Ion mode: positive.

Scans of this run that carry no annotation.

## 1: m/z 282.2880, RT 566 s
69.0736=554; 77.0428=282; 79.0576=520; 81.0738=546; 83.0901=1000; 86.0646=280; 91.0576=418; 93.0733=865; 95.0907=904; 97.0700=524; 97.1054=770; 107.0896=350; 109.1066=322; 121.1065=442.

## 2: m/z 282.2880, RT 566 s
69.0737=646; 77.0432=268; 79.0581=673; 81.0730=648; 83.0530=241; 83.0892=1000; 91.0575=358; 93.0738=838; 95.0895=572; 97.0692=568; 97.1054=715; 107.0899=498; 111.0844=337; 121.1070=401.

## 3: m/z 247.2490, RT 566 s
79.0576=130; 91.0578=75; 93.0739=243; 107.0641=73; 107.0904=114; 124.0933=1000; 125.0949=66; 146.9412=44; 148.0968=110; 149.9051=98; 163.0113=47; 164.1268=66; 167.0778=48; 203.0874=44.

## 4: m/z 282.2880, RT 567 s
69.0738=594; 77.0437=289; 79.0591=646; 81.0736=781; 83.0888=910; 86.0642=348; 91.0593=490; 93.0734=1000; 95.0895=888; 97.1052=616; 100.0817=374; 107.0902=449; 121.1059=289; 135.1179=354.

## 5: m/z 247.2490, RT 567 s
65.0488=59; 91.0562=156; 91.0673=55; 93.0723=317; 120.1007=71; 122.1058=59; 124.0914=1000; 124.1195=59; 125.0960=55; 148.0908=257; 172.9335=65; 177.0764=81; 193.1140=158; 232.0759=63.

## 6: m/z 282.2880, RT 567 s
69.0739=1000; 79.0582=498; 81.0729=602; 83.0894=812; 86.0654=404; 91.0586=658; 93.0648=392; 93.0751=997; 95.0905=909; 97.0694=776; 97.1052=699; 107.0915=549; 111.0847=308; 135.1228=484.

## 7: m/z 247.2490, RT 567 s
79.0566=62; 91.0588=103; 91.9658=144; 93.0752=144; 107.0651=214; 108.0724=66; 110.0589=165; 124.0924=1000; 135.1213=62; 149.1373=83; 149.9143=58; 165.1159=60; 183.9856=83; 191.0064=184.

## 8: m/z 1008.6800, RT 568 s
86.1009=279; 199.1872=391; 201.1297=297; 227.1824=586; 245.1929=186; 324.2257=630; 328.1959=396; 342.2310=1000; 395.2787=178; 437.3122=392; 441.2832=431; 455.3199=600; 568.4104=258; 685.4643=247.

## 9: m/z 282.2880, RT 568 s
69.0732=637; 77.0440=502; 79.0583=794; 81.0751=566; 83.0535=214; 83.0896=652; 86.0639=363; 91.0591=308; 93.0738=1000; 95.0893=745; 97.0669=631; 97.1062=604; 100.0798=348; 107.0889=372.

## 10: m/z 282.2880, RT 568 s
67.0561=353; 69.0752=667; 77.0359=370; 79.0575=678; 79.9528=455; 81.0743=996; 83.0911=1000; 91.0572=638; 93.0739=593; 95.0892=635; 97.0701=474; 97.1055=498; 100.0814=376; 107.0913=792.

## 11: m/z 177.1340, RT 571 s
77.0421=166; 79.0577=167; 91.0588=1000; 103.0562=123; 105.0742=585; 107.0516=214; 115.0594=180; 117.0748=290; 119.0891=669; 121.0672=115; 122.0761=141; 128.0664=121; 129.0745=112; 133.1070=125.

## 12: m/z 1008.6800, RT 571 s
86.0996=605; 199.1863=579; 201.1284=304; 227.1864=702; 229.1273=317; 324.2279=1000; 328.1981=737; 342.2106=627; 342.2384=934; 437.3114=446; 441.2894=337; 455.3229=959; 550.3962=298; 568.4109=624.

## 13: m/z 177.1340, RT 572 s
77.0436=381; 79.0561=139; 91.0589=1000; 103.0580=290; 105.0740=670; 107.0514=283; 115.0592=232; 116.0632=298; 117.0743=562; 119.0905=905; 121.0707=212; 122.0786=258; 129.0740=154; 137.1013=152.

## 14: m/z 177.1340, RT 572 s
77.0419=185; 91.0583=1000; 93.0751=105; 103.0575=201; 105.0742=381; 107.0576=146; 115.0557=215; 117.0680=211; 117.0772=323; 119.0879=922; 122.0797=135; 128.0713=99; 129.0795=98; 134.1152=160.

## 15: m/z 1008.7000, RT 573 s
86.0987=449; 185.1696=311; 199.1867=684; 201.1304=441; 227.1828=843; 229.1290=442; 324.2271=842; 325.2266=337; 328.1945=516; 342.2339=964; 437.3060=623; 441.2849=1000; 455.3233=726; 685.4655=443.

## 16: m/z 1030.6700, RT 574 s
391.2809=14; 463.2636=22; 594.3619=30; 643.4595=17; 707.4495=61; 708.4517=34; 714.4913=47; 715.5018=14; 786.4776=65; 804.4879=23; 917.5751=59; 918.5840=24; 958.6837=18; 1030.6670=1000.

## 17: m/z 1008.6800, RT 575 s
86.1005=503; 199.1875=646; 201.1315=371; 227.1837=849; 229.1262=255; 245.1959=294; 324.2235=1000; 328.1944=544; 342.2108=506; 342.2343=864; 437.3125=495; 441.2823=621; 455.3217=749; 685.4633=382.

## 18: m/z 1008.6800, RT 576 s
86.1004=319; 199.1869=589; 201.1311=339; 227.1829=722; 229.1248=184; 324.2245=710; 328.1953=454; 342.2319=1000; 395.2783=186; 437.3097=396; 441.2836=526; 455.3178=659; 568.4039=241; 685.4679=210.

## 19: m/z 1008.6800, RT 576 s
86.1007=419; 199.1871=486; 201.1307=374; 227.1838=738; 229.1243=298; 245.1929=217; 324.2268=852; 328.1974=530; 342.2312=1000; 437.3111=365; 441.2822=508; 455.3199=660; 568.4112=345; 685.4615=221.

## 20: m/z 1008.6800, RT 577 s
86.1007=306; 199.1873=492; 201.1290=343; 227.1826=664; 245.1958=198; 324.2257=811; 325.2271=180; 328.1961=412; 342.2331=1000; 437.3148=401; 441.2820=536; 455.3198=627; 568.4086=234; 685.4676=256.

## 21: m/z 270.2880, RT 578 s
83.0587=67; 84.0931=65; 88.0820=145; 95.0862=81; 97.0733=67; 102.0963=369; 116.1113=136; 131.1344=96; 151.0590=92; 204.0868=238; 206.9102=67; 232.0795=206; 239.0608=98; 270.2914=1000.

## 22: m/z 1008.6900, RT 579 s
86.1011=409; 199.1888=495; 201.1303=265; 227.1835=702; 229.1246=351; 324.2215=1000; 328.1962=364; 342.2293=984; 395.2729=210; 437.3115=402; 441.2896=459; 455.3170=768; 568.4032=344; 685.4590=328.

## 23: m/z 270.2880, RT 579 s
86.0650=164; 88.0796=479; 95.0884=161; 96.0837=227; 102.0960=1000; 116.1104=800; 120.0895=191; 132.0784=191; 170.1634=148; 198.9173=167; 203.0772=191; 204.0900=145; 232.0882=130; 252.2882=236.

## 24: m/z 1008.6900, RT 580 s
199.1851=823; 201.1326=704; 213.1650=345; 227.1843=785; 245.1937=344; 324.2271=1000; 328.1962=552; 342.2044=391; 342.2311=843; 437.3100=579; 441.2819=944; 455.3168=901; 509.3550=355; 568.4063=302.

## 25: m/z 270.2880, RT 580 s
71.0874=98; 88.0839=53; 91.0619=48; 102.0956=529; 116.1135=223; 130.1272=220; 131.0974=59; 168.0986=42; 173.1827=72; 181.0935=107; 184.0888=46; 184.1065=46; 254.3034=70; 270.2908=1000.

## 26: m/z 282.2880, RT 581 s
55.0571=118; 69.0740=476; 81.0758=233; 83.0891=1000; 93.0750=695; 95.0889=462; 97.1066=251; 107.0896=243; 109.1084=152; 111.0791=126; 111.1227=206; 114.0977=311; 121.1037=140; 206.0878=140.

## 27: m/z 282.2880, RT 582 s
69.0734=816; 77.0420=347; 81.0768=482; 83.0914=415; 86.1017=320; 91.0550=518; 93.0742=1000; 95.0902=444; 97.0726=233; 97.1050=762; 107.0908=561; 111.0857=266; 114.0956=312; 135.1240=268.

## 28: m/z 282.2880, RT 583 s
69.0719=356; 71.0887=233; 77.0412=146; 79.0572=243; 81.0747=233; 83.0894=1000; 93.0752=151; 95.0894=313; 97.0677=386; 97.1045=338; 105.0742=414; 107.0917=291; 125.0984=211; 135.1221=203.

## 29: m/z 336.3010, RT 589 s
69.0732=271; 72.0487=1000; 81.0732=453; 91.0571=573; 93.0751=709; 95.0553=280; 95.0882=356; 97.0970=255; 100.0823=291; 107.0901=343; 109.0673=362; 119.0886=316; 131.0892=333; 165.1327=638.

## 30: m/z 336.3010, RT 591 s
72.0484=489; 81.0745=289; 83.0879=190; 93.0713=1000; 95.0884=610; 97.0683=202; 105.0768=586; 109.0707=632; 109.1058=369; 119.0899=243; 133.1076=265; 165.1371=889; 179.1459=209; 278.8890=221.
